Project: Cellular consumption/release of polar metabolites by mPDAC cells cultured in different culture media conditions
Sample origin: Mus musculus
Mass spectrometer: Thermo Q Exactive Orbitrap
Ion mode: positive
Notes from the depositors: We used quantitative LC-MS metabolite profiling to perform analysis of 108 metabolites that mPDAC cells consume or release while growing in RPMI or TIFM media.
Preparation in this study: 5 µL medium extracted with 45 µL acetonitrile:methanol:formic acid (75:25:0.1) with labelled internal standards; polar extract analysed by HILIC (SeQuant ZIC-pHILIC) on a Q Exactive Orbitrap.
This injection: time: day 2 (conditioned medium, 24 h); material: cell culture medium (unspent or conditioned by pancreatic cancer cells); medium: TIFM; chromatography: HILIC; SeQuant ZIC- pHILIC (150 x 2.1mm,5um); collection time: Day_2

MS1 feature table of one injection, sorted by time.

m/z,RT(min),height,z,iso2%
159.028,8.26,1.1e5,-,-
176.140,8.26,1.1e5,-,-
146.082,8.26,9.9e4,-,-
170.129,8.26,8.8e4,-,-
680.481,8.26,7.4e4,-,-
188.129,8.26,7.2e4,-,-
291.169,8.28,5.0e5,-,-
258.053,8.28,3.9e5,-,-
244.080,8.28,2.5e5,-,-
226.046,8.28,2.3e5,-,-
275.104,8.28,2.2e5,-,-
216.067,8.28,2.0e5,-,-
357.071,8.28,2.0e5,-,-
195.089,8.28,1.3e5,-,-
183.079,8.28,1.3e5,-,-
130.060,8.28,1.0e5,-,-
244.119,8.28,9.0e4,-,-
188.071,8.28,8.0e4,-,-
166.087,8.30,1.0e5,-,-
184.089,8.30,9.8e4,-,-
257.170,8.30,9.0e4,-,-
246.134,8.30,8.8e4,-,-
212.129,8.30,6.2e4,-,-
315.159,8.32,3.8e5,-,-
230.140,8.32,1.3e5,-,-
249.137,8.32,1.1e5,-,-
123.041,8.32,1.1e5,-,-
186.077,8.32,8.8e4,-,-
259.191,8.32,8.6e4,-,-
283.045,8.32,8.5e4,-,-
305.177,8.34,3.6e5,-,-
267.119,8.34,3.2e5,-,-
250.140,8.34,2.3e5,-,-
163.054,8.34,8.9e4,-,-
164.067,8.36,1.9e5,-,-
150.113,8.38,1.8e5,-,-
98.821,8.38,1.3e5,-,-
424.044,8.40,4.5e5,-,-
134.082,8.40,3.4e5,-,-
159.513,8.42,7.4e5,-,-
